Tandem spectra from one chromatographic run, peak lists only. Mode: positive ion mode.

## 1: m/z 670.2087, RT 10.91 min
667.4535 = 100 | 667.1088 = 79 | 667.7875 = 65 | 666.7052 = 51 | 666.7759 = 45 | 666.9547 = 44 | 668.1288 = 42 | 670.2086 = 30 | 667.2066 = 26 | 226.9538 = 12

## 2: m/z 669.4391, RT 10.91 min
667.4537 = 100 | 667.1099 = 85 | 666.7068 = 77 | 666.4560 = 66 | 667.7914 = 63 | 666.7762 = 59 | 666.9584 = 38 | 667.2082 = 34 | 666.2097 = 33 | 669.4319 = 24

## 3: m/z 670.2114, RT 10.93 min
667.4517 = 100 | 667.1101 = 80 | 667.7925 = 66 | 666.7071 = 61 | 666.9594 = 53 | 666.7769 = 53 | 670.2114 = 47 | 667.2068 = 34 | 668.1227 = 28 | 666.4628 = 23

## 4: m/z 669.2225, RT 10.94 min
667.4510 = 100 | 667.1111 = 95 | 666.7057 = 84 | 666.7754 = 71 | 666.9553 = 65 | 666.4567 = 58 | 666.2122 = 42 | 667.2095 = 33 | 665.9594 = 24 | 226.9549 = 22

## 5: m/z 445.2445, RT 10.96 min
445.2439 = 100 | 443.3394 = 27 | 399.2367 = 22 | 341.2034 = 8 | 400.2399 = 7 | 175.0262 = 6

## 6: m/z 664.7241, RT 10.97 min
87.0493 = 100 | 554.3760 = 96 | 438.2939 = 92 | 525.3542 = 86 | 496.3384 = 73 | 158.9683 = 72 | 380.2503 = 70 | 117.0956 = 66 | 583.3978 = 63 | 467.3138 = 60

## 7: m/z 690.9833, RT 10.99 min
688.2215 = 100 | 688.4711 = 99 | 688.7216 = 85 | 687.9706 = 58 | 496.3297 = 36 | 688.9741 = 32 | 689.4570 = 29 | 467.3144 = 29 | 525.3504 = 27 | 233.1788 = 25

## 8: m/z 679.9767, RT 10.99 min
677.4631 = 100 | 677.4107 = 77 | 677.2167 = 69 | 677.7137 = 67 | 676.9598 = 65 | 677.9622 = 59 | 678.4188 = 36 | 525.3560 = 31 | 496.3337 = 27 | 409.2704 = 27

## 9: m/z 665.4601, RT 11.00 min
226.9543 = 100 | 496.3266 = 58 | 554.3741 = 58 | 117.0937 = 57 | 447.2974 = 52 | 525.3589 = 49 | 467.3097 = 47 | 612.4166 = 45 | 662.4531 = 44 | 583.3942 = 43

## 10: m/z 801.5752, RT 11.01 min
438.2914 = 100 | 467.3116 = 92 | 496.3333 = 88 | 117.0954 = 87 | 525.3505 = 77 | 795.5418 = 65 | 175.1364 = 62 | 447.2931 = 57 | 621.4192 = 56 | 380.2475 = 55

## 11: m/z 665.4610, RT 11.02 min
496.3343 = 100 | 554.3802 = 97 | 226.9535 = 92 | 467.3134 = 88 | 525.3528 = 85 | 447.2986 = 83 | 438.2865 = 83 | 87.0473 = 82 | 662.4479 = 70 | 496.8303 = 66

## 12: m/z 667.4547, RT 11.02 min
667.4522 = 100 | 226.9551 = 89 | 438.2865 = 75 | 583.3948 = 68 | 467.3083 = 65 | 496.3305 = 60 | 554.3753 = 59 | 525.3546 = 50 | 186.1268 = 49 | 554.8737 = 48

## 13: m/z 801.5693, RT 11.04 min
467.3072 = 100 | 496.3303 = 81 | 447.2892 = 63 | 175.1363 = 62 | 117.0947 = 54 | 525.3507 = 53 | 438.2889 = 52 | 679.4619 = 49 | 795.5450 = 49 | 554.3700 = 49

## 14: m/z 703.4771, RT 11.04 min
703.4758 = 100 | 226.9527 = 42 | 438.2868 = 20 | 554.3753 = 18 | 117.0934 = 18 | 525.3553 = 17 | 175.1351 = 17 | 496.3330 = 16 | 699.9670 = 15 | 409.2720 = 15

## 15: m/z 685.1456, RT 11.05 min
681.7137 = 100 | 681.4624 = 77 | 681.9650 = 55 | 87.0479 = 29 | 117.0945 = 29 | 682.2206 = 19 | 670.4606 = 18 | 682.4587 = 17 | 681.2120 = 16 | 175.1357 = 16

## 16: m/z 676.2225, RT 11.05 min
554.3731 = 100 | 525.3523 = 96 | 467.3069 = 81 | 175.1345 = 73 | 117.0951 = 71 | 496.8322 = 70 | 438.2899 = 68 | 99.0843 = 66 | 87.0483 = 64 | 489.8247 = 60

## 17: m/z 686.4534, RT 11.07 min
686.4532 = 100 | 87.0482 = 27 | 117.0942 = 16 | 175.1363 = 15 | 554.3671 = 12 | 467.3114 = 9 | 583.3972 = 9 | 81.0362 = 8 | 683.9509 = 8 | 467.8099 = 8

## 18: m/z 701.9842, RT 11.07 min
226.9534 = 100 | 699.4640 = 68 | 698.9531 = 65 | 698.4489 = 55 | 496.3255 = 46 | 525.3547 = 40 | 117.0948 = 39 | 158.9666 = 32 | 175.1354 = 30 | 447.2965 = 30

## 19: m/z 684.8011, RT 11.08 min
681.2105 = 100 | 681.4620 = 95 | 681.7153 = 92 | 681.9615 = 50 | 87.0488 = 19 | 682.2073 = 16 | 680.9563 = 16 | 117.0947 = 16 | 679.4577 = 9 | 175.1345 = 9

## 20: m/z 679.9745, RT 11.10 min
677.2158 = 100 | 677.4605 = 81 | 677.4121 = 80 | 677.7207 = 71 | 676.9622 = 69 | 677.9662 = 40 | 678.4188 = 32 | 467.3092 = 29 | 525.8555 = 26 | 117.0954 = 23

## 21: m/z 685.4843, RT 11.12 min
681.9678 = 100 | 87.0486 = 74 | 682.2190 = 56 | 117.0948 = 50 | 681.7208 = 36 | 175.1381 = 35 | 203.1308 = 29 | 679.4592 = 28 | 554.8815 = 25 | 447.2929 = 25

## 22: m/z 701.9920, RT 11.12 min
226.9554 = 100 | 698.9518 = 74 | 699.4684 = 60 | 698.4496 = 41 | 117.0956 = 40 | 409.2707 = 34 | 467.3134 = 33 | 175.1367 = 29 | 505.3316 = 27 | 438.2857 = 26

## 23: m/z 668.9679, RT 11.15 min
666.2087 = 100 | 666.4575 = 95 | 666.7100 = 63 | 665.9584 = 62 | 666.9583 = 41 | 226.9564 = 28 | 667.1064 = 22 | 666.7697 = 18 | 667.4546 = 16 | 467.3145 = 14

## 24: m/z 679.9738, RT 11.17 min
677.4662 = 100 | 677.2136 = 96 | 677.4143 = 77 | 677.7137 = 73 | 676.9604 = 55 | 678.4139 = 39 | 496.3296 = 33 | 467.3103 = 33 | 497.3211 = 24 | 447.2947 = 22

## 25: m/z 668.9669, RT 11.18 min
666.4584 = 100 | 666.2075 = 89 | 665.9547 = 63 | 666.7050 = 47 | 666.9523 = 30 | 226.9536 = 25 | 667.4465 = 17 | 667.1126 = 16 | 666.7668 = 15 | 175.1369 = 14

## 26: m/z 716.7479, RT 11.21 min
713.7402 = 100 | 714.2387 = 88 | 713.9877 = 77 | 714.4860 = 58 | 713.4890 = 55 | 714.7372 = 27 | 702.9804 = 18 | 703.2295 = 15 | 117.0947 = 14 | 715.2339 = 13

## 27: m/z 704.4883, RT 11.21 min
702.9772 = 100 | 226.9544 = 70 | 702.7339 = 55 | 702.4813 = 35 | 87.0491 = 24 | 117.0947 = 19 | 438.2876 = 16 | 175.1381 = 15 | 158.9659 = 15 | 525.3583 = 15

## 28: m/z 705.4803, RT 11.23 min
705.4706 = 100 | 703.2263 = 87 | 703.4777 = 69 | 702.9794 = 66 | 226.9546 = 60 | 703.7313 = 43 | 702.4836 = 35 | 87.0487 = 31 | 702.7405 = 26 | 703.9749 = 22

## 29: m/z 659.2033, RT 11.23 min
659.1984 = 100 | 655.6973 = 30 | 656.4450 = 19 | 438.2888 = 18 | 453.3044 = 16 | 656.2043 = 14 | 655.9382 = 13 | 525.3564 = 13 | 467.3085 = 13 | 496.3286 = 12

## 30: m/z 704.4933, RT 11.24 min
702.9800 = 100 | 226.9539 = 69 | 702.7324 = 50 | 702.4814 = 22 | 87.0481 = 21 | 175.1382 = 20 | 447.2937 = 18 | 438.2903 = 18 | 117.0950 = 17 | 409.2680 = 16

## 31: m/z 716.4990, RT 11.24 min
713.9890 = 100 | 714.2427 = 87 | 713.7399 = 65 | 714.4869 = 64 | 713.4882 = 57 | 714.7344 = 25 | 714.9845 = 21 | 117.0950 = 20 | 438.2816 = 15 | 695.9813 = 15

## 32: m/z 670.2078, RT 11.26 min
670.2059 = 100 | 666.7095 = 27 | 666.9553 = 14 | 226.9544 = 11 | 525.3532 = 10 | 666.4644 = 9 | 562.3701 = 8 | 667.2042 = 8 | 467.8100 = 7 | 475.3079 = 7

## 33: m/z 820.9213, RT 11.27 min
438.2895 = 100 | 467.3081 = 95 | 525.3516 = 94 | 175.1354 = 89 | 117.0954 = 87 | 496.3319 = 80 | 409.2714 = 79 | 467.8134 = 77 | 554.3723 = 70 | 186.1249 = 66

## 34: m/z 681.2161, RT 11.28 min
681.2183 = 100 | 678.4178 = 13 | 677.7232 = 13 | 679.4576 = 13 | 497.3238 = 9 | 496.3312 = 8 | 583.3986 = 8 | 409.2738 = 8 | 438.2908 = 8 | 525.3612 = 8

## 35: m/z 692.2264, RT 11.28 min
692.2245 = 100 | 226.9563 = 21 | 554.8782 = 21 | 438.2895 = 16 | 467.3154 = 15 | 583.3924 = 15 | 496.3321 = 14 | 689.4478 = 14 | 612.4141 = 14 | 525.3549 = 13

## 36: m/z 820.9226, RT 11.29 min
525.3546 = 100 | 795.5467 = 95 | 467.3100 = 94 | 496.3314 = 84 | 117.0954 = 84 | 554.3744 = 80 | 409.2699 = 74 | 438.2930 = 69 | 175.1375 = 62 | 583.4001 = 55

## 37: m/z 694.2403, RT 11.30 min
692.2231 = 100 | 692.4733 = 84 | 691.9726 = 71 | 692.7242 = 48 | 691.4661 = 14 | 226.9565 = 14 | 438.2866 = 11 | 583.4000 = 10 | 467.8146 = 9 | 681.4661 = 8

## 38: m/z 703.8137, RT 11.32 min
226.9537 = 100 | 87.0482 = 78 | 117.0948 = 65 | 554.3718 = 41 | 525.8554 = 37 | 175.1367 = 37 | 447.2932 = 34 | 583.3928 = 33 | 157.1256 = 32 | 409.2728 = 32

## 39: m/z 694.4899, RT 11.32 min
692.2202 = 100 | 692.4702 = 77 | 691.9706 = 69 | 692.7239 = 43 | 226.9555 = 27 | 691.4660 = 18 | 691.7231 = 16 | 692.9676 = 16 | 158.9670 = 13 | 496.3349 = 13

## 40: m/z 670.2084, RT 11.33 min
670.2077 = 100 | 666.7050 = 23 | 666.4575 = 18 | 666.9629 = 18 | 226.9550 = 12 | 117.0950 = 9 | 409.2737 = 9 | 438.2947 = 9 | 583.3933 = 8 | 525.3478 = 7

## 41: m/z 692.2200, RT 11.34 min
692.2242 = 100 | 554.3723 = 28 | 689.4411 = 21 | 380.2442 = 21 | 679.4617 = 20 | 525.3484 = 20 | 496.3327 = 19 | 226.9559 = 19 | 447.2979 = 18 | 409.2719 = 18

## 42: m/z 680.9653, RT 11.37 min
680.9666 = 100 | 677.4133 = 36 | 677.4626 = 32 | 678.4196 = 24 | 677.7104 = 19 | 525.3477 = 16 | 438.2919 = 15 | 554.3713 = 13 | 555.3695 = 12 | 496.3319 = 11

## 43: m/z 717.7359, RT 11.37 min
717.7375 = 100 | 714.2354 = 29 | 714.4919 = 27 | 713.9909 = 20 | 714.7449 = 16 | 117.0961 = 14 | 699.4835 = 14 | 715.1508 = 14 | 496.3250 = 13 | 714.9910 = 12

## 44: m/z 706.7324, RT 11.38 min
706.7316 = 100 | 703.2321 = 27 | 87.0485 = 25 | 703.7383 = 22 | 703.4824 = 22 | 702.9849 = 21 | 704.4709 = 21 | 704.9711 = 13 | 175.1375 = 12 | 692.4708 = 10

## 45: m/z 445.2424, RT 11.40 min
445.2417 = 100 | 399.2392 = 33 | 443.3344 = 30 | 443.2998 = 16 | 176.0705 = 12 | 90.9804 = 8 | 158.9713 = 7 | 400.2368 = 7 | 175.0364 = 7

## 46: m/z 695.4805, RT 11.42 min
695.4774 = 100 | 692.4745 = 59 | 692.2216 = 59 | 691.9763 = 35 | 692.7247 = 34 | 226.9550 = 29 | 692.9725 = 20 | 438.2913 = 16 | 380.2499 = 14 | 681.2167 = 13

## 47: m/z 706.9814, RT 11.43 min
706.9855 = 100 | 705.4673 = 99 | 703.4841 = 27 | 704.4726 = 21 | 703.2305 = 17 | 525.3528 = 17 | 554.3774 = 17 | 117.0944 = 16 | 554.8735 = 14 | 467.3156 = 14

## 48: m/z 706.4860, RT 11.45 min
706.4855 = 100 | 226.9554 = 23 | 702.9815 = 21 | 703.2361 = 19 | 117.0945 = 14 | 704.9659 = 13 | 703.7372 = 10 | 703.4793 = 10 | 702.7327 = 10 | 447.2944 = 10

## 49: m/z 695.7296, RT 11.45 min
695.7279 = 100 | 692.4722 = 46 | 692.2247 = 25 | 692.7255 = 18 | 525.3547 = 16 | 226.9549 = 15 | 612.4151 = 14 | 691.9749 = 14 | 496.3338 = 13 | 583.3970 = 13

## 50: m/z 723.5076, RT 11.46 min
87.0486 = 100 | 721.2425 = 64 | 706.9808 = 64 | 721.4976 = 62 | 117.0956 = 47 | 99.0845 = 46 | 706.4849 = 43 | 706.7364 = 41 | 679.4591 = 37 | 720.9896 = 37

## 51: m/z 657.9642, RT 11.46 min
525.3558 = 100 | 409.2745 = 96 | 655.4324 = 86 | 380.2507 = 85 | 438.2917 = 85 | 540.3568 = 81 | 482.3221 = 71 | 477.3044 = 61 | 489.3382 = 57 | 366.2378 = 57

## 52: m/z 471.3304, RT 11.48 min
471.3304 = 100 | 135.0087 = 6

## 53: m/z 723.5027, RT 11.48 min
87.0492 = 100 | 175.1354 = 61 | 203.1316 = 56 | 721.4986 = 55 | 721.2471 = 50 | 706.9773 = 46 | 226.9541 = 46 | 707.2286 = 38 | 709.8153 = 37 | 359.2088 = 35

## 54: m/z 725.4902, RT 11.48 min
725.4858 = 100 | 87.0483 = 37 | 706.9796 = 20 | 706.7304 = 18 | 706.4849 = 16 | 233.1786 = 14 | 203.1326 = 14 | 117.0954 = 13 | 417.2470 = 13 | 226.9538 = 12

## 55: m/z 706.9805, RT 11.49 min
706.9836 = 100 | 705.4689 = 50 | 703.4815 = 18 | 117.0930 = 16 | 704.9805 = 14 | 525.3549 = 14 | 496.3293 = 14 | 704.4678 = 13 | 438.2919 = 12 | 554.3771 = 11

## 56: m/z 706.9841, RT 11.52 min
706.9826 = 100 | 705.4691 = 47 | 704.4753 = 17 | 438.2879 = 15 | 703.4788 = 13 | 496.3307 = 12 | 612.4130 = 12 | 704.9645 = 11 | 226.9542 = 10 | 447.2927 = 10

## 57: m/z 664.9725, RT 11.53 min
226.9556 = 100 | 467.3127 = 56 | 496.3288 = 51 | 583.4023 = 44 | 117.0950 = 44 | 438.2951 = 44 | 525.3530 = 43 | 158.9681 = 39 | 612.4221 = 38 | 447.2970 = 36

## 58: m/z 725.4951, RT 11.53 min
725.4883 = 100 | 87.0492 = 29 | 706.7416 = 16 | 706.4847 = 15 | 203.1332 = 15 | 117.0972 = 14 | 706.9825 = 12 | 496.3340 = 10 | 226.9548 = 10 | 409.2723 = 10

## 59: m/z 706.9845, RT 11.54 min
706.9844 = 100 | 705.4675 = 27 | 496.3329 = 14 | 704.4753 = 14 | 175.1361 = 12 | 117.0943 = 11 | 438.2896 = 10 | 621.4266 = 9 | 467.3090 = 9 | 704.9711 = 9

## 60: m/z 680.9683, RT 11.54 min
680.9682 = 100 | 677.4146 = 29 | 678.4092 = 24 | 679.4626 = 19 | 554.3710 = 18 | 584.3907 = 17 | 612.4159 = 15 | 679.4254 = 15 | 468.3030 = 14 | 409.2710 = 13

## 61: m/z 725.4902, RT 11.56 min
725.4922 = 100 | 87.0486 = 28 | 706.9858 = 25 | 706.7449 = 25 | 117.0958 = 20 | 707.2444 = 17 | 226.9548 = 13 | 707.4718 = 13 | 706.4810 = 13 | 525.3587 = 12

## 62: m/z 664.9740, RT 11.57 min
226.9569 = 100 | 496.3403 = 62 | 438.2879 = 60 | 380.2539 = 59 | 525.8604 = 59 | 525.3572 = 54 | 467.3037 = 53 | 409.2736 = 49 | 554.3808 = 46 | 87.0485 = 45

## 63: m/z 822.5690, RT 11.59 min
822.5730 = 100 | 496.3333 = 13 | 467.3156 = 11 | 525.3504 = 11 | 438.2890 = 10 | 409.2706 = 9 | 554.3742 = 9 | 117.0945 = 8 | 612.4133 = 8 | 583.3981 = 8

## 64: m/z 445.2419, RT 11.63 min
445.2427 = 100 | 399.2364 = 25 | 443.3375 = 16 | 400.2409 = 7 | 176.0688 = 6 | 90.9802 = 5 | 240.9202 = 5 | 107.9725 = 5

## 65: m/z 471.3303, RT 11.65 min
471.3323 = 100 | 471.2710 = 6

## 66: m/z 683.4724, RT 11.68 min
681.2119 = 100 | 680.7164 = 79 | 680.9639 = 78 | 680.4674 = 50 | 681.4606 = 48 | 681.7128 = 24 | 681.9630 = 18 | 438.2903 = 11 | 666.4521 = 11 | 226.9526 = 11

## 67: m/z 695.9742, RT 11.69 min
695.9788 = 100 | 409.2698 = 17 | 226.9538 = 17 | 117.0955 = 15 | 496.3337 = 13 | 692.4752 = 11 | 525.3521 = 11 | 583.3943 = 10 | 438.2917 = 9 | 389.2508 = 9

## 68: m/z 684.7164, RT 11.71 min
684.7186 = 100 | 681.2222 = 34 | 681.4683 = 28 | 680.9700 = 19 | 446.2899 = 10 | 681.9791 = 10 | 666.4639 = 9 | 117.0958 = 8 | 525.3508 = 8 | 666.2126 = 7

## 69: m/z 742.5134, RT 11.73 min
739.5123 = 100 | 739.2591 = 88 | 739.7546 = 77 | 739.0037 = 66 | 87.0478 = 50 | 740.0056 = 38 | 740.2496 = 36 | 740.8480 = 34 | 226.9538 = 28 | 409.2663 = 26

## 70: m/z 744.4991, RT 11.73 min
744.5010 = 100 | 87.0484 = 25 | 742.7574 = 18 | 203.1322 = 12 | 742.5119 = 10 | 728.7518 = 8 | 417.2629 = 8 | 742.0062 = 7 | 525.3508 = 7 | 200.1252 = 7

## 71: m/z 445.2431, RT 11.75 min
445.2437 = 100 | 399.2352 = 31 | 443.3376 = 16 | 176.0697 = 11 | 400.2347 = 9 | 158.9690 = 7 | 90.9816 = 7 | 295.1912 = 5 | 341.2055 = 5

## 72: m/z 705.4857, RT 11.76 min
226.9529 = 100 | 702.7269 = 77 | 702.9845 = 77 | 702.4817 = 51 | 703.2347 = 41 | 158.9673 = 22 | 703.4827 = 21 | 496.8307 = 19 | 438.2857 = 16 | 703.7369 = 16

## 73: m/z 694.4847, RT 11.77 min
691.4722 = 100 | 691.9744 = 89 | 692.2258 = 79 | 691.7269 = 60 | 226.9544 = 60 | 438.2871 = 48 | 692.4683 = 42 | 554.3766 = 35 | 409.2695 = 32 | 496.3296 = 31

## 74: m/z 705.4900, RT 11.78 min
702.7332 = 100 | 702.9838 = 91 | 226.9534 = 84 | 702.4809 = 58 | 703.2317 = 39 | 158.9660 = 29 | 703.4810 = 20 | 703.7333 = 17 | 489.3197 = 17 | 554.3696 = 15

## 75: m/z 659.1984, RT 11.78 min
659.1992 = 100 | 226.9549 = 16 | 431.2874 = 10 | 656.4523 = 9 | 496.3337 = 8 | 438.2887 = 8 | 453.7929 = 7 | 371.2454 = 7 | 447.2910 = 7 | 380.2464 = 7

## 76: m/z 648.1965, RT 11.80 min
648.1929 = 100 | 646.4308 = 26 | 226.9554 = 10 | 496.3361 = 7 | 547.3710 = 7 | 645.4314 = 6 | 554.8835 = 6 | 380.2437 = 5 | 158.9667 = 4 | 646.3724 = 4

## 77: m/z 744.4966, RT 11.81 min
744.5001 = 100 | 87.0496 = 17 | 742.7645 = 10 | 742.5020 = 10 | 475.2880 = 8 | 724.5030 = 8 | 728.7429 = 8 | 203.1320 = 7 | 226.9552 = 7 | 729.0133 = 7

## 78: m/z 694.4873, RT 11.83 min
691.7278 = 100 | 691.9760 = 76 | 691.4711 = 76 | 692.2289 = 39 | 692.4718 = 37 | 438.2888 = 35 | 226.9576 = 31 | 525.3483 = 29 | 409.2672 = 24 | 496.3306 = 23

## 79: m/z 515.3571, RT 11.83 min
515.3576 = 100 | 176.0713 = 12 | 158.9680 = 8 | 175.0386 = 7 | 226.9561 = 6

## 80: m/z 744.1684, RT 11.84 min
744.1672 = 100 | 87.0481 = 30 | 742.5186 = 20 | 117.0940 = 17 | 226.9568 = 11 | 175.1355 = 10 | 203.1303 = 9 | 460.8021 = 9 | 707.4747 = 9 | 133.0886 = 9

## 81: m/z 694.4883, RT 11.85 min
691.4729 = 100 | 691.7288 = 92 | 691.9749 = 81 | 692.2242 = 40 | 692.4733 = 32 | 409.2669 = 31 | 467.3109 = 26 | 554.8773 = 25 | 226.9554 = 23 | 496.3328 = 23

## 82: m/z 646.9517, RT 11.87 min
158.9693 = 100 | 117.0952 = 97 | 460.8079 = 97 | 583.3931 = 95 | 90.9811 = 94 | 380.2509 = 94 | 623.4376 = 86 | 431.2784 = 82 | 226.9582 = 81 | 645.4119 = 75

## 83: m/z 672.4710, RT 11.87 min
669.4306 = 100 | 670.4438 = 60 | 669.9371 = 60 | 670.2051 = 52 | 670.7891 = 30 | 670.9424 = 26 | 670.7065 = 15 | 158.9681 = 13 | 117.0944 = 13 | 525.3499 = 12

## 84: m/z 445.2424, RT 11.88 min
445.2418 = 100 | 399.2370 = 19 | 443.3179 = 16 | 341.1971 = 9 | 175.0370 = 7 | 176.0640 = 7 | 90.9801 = 7 | 400.2434 = 6 | 318.0566 = 5 | 158.9686 = 5

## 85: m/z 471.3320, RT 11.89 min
471.3293 = 100 | 135.0041 = 5 | 469.2956 = 4

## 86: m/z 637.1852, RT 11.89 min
226.9556 = 100 | 637.1863 = 79 | 158.9674 = 36 | 90.9812 = 20 | 362.9269 = 8 | 227.9584 = 6 | 617.4120 = 5 | 87.0483 = 5 | 525.8541 = 5 | 633.9283 = 5

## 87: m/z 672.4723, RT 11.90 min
669.9373 = 100 | 669.4329 = 81 | 670.4395 = 53 | 670.2027 = 33 | 670.7886 = 24 | 670.9343 = 21 | 409.2703 = 14 | 669.3777 = 12 | 554.3690 = 10 | 525.3562 = 9

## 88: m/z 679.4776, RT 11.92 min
677.4077 = 100 | 525.3499 = 18 | 438.2908 = 17 | 583.3967 = 15 | 612.4192 = 15 | 409.2709 = 15 | 409.7787 = 14 | 496.3313 = 13 | 447.2901 = 13 | 677.2151 = 12

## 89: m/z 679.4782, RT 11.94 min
677.4075 = 100 | 226.9564 = 21 | 676.9671 = 20 | 496.3343 = 20 | 380.2452 = 20 | 554.8748 = 17 | 525.8570 = 16 | 583.3978 = 16 | 467.3118 = 15 | 612.4137 = 14

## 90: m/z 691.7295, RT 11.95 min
691.7258 = 100 | 689.4427 = 43 | 496.3305 = 43 | 467.3127 = 30 | 554.3755 = 27 | 226.9542 = 24 | 409.2662 = 22 | 525.3464 = 22 | 438.2883 = 20 | 612.4171 = 19

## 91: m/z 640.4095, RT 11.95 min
637.4365 = 100 | 640.4124 = 75 | 637.1875 = 47 | 636.9344 = 43 | 637.6857 = 43 | 637.9424 = 26 | 638.4410 = 6 | 636.8718 = 6 | 158.9699 = 5 | 638.1788 = 5

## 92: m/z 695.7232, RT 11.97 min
695.7260 = 100 | 692.2260 = 18 | 226.9537 = 16 | 554.3777 = 14 | 692.4810 = 11 | 525.3572 = 11 | 612.4166 = 10 | 409.2676 = 10 | 438.2858 = 10 | 496.3315 = 8

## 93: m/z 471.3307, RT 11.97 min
471.3296 = 100 | 135.0069 = 5 | 134.0230 = 4

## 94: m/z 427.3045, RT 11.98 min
427.3041 = 100 | 90.9820 = 44 | 158.9675 = 40 | 226.9553 = 31

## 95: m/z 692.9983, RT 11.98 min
691.4737 = 100 | 525.3545 = 32 | 690.4683 = 31 | 690.1385 = 29 | 496.3358 = 27 | 583.9012 = 27 | 438.2861 = 26 | 554.3699 = 25 | 690.7969 = 24 | 389.2520 = 24

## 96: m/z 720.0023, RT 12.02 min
717.7408 = 100 | 717.9916 = 80 | 717.4824 = 60 | 717.2429 = 50 | 718.2309 = 44 | 226.9581 = 32 | 438.2913 = 27 | 438.7882 = 27 | 409.2662 = 26 | 175.1391 = 25

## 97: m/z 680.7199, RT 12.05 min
680.7177 = 100 | 677.4072 = 47 | 467.3102 = 28 | 525.3550 = 28 | 678.4131 = 26 | 496.3343 = 23 | 583.3957 = 18 | 438.2908 = 18 | 409.2663 = 17 | 612.4120 = 17

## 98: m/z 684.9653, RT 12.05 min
684.9705 = 100 | 681.7127 = 14 | 681.4705 = 12 | 683.4537 = 11 | 438.2950 = 11 | 467.3111 = 11 | 681.2128 = 10 | 525.3538 = 9 | 583.9034 = 9 | 438.7891 = 8

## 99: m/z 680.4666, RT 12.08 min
680.4662 = 100 | 677.4109 = 82 | 467.3105 = 46 | 678.4106 = 38 | 496.3290 = 26 | 554.8749 = 26 | 409.2693 = 26 | 438.2863 = 25 | 554.3688 = 24 | 525.3502 = 23

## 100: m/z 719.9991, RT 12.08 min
717.4908 = 100 | 717.7402 = 98 | 717.2463 = 77 | 438.2879 = 62 | 233.1760 = 59 | 583.3957 = 59 | 718.2374 = 59 | 226.9572 = 58 | 717.9914 = 57 | 716.9993 = 47

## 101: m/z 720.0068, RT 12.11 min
717.2401 = 100 | 717.7436 = 89 | 717.4914 = 86 | 717.9926 = 69 | 718.2350 = 43 | 525.3564 = 42 | 716.9865 = 40 | 431.2770 = 37 | 467.3020 = 34 | 226.9516 = 34

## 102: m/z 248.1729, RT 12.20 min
124.0910 = 100 | 148.0914 = 30 | 125.0942 = 12 | 165.1188 = 11 | 107.0647 = 8 | 83.0660 = 4

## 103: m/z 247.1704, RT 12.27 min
124.0909 = 100 | 148.0919 = 20 | 165.1174 = 11 | 107.0646 = 5

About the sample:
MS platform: impact
Preparation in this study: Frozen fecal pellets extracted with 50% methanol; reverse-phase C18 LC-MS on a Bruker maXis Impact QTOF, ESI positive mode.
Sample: method: LC-MS C18 positive ESI, maXis Impact; run type: pooled QC
Keywords: Chagas, fecal, Trypanosoma cruzi
Accession: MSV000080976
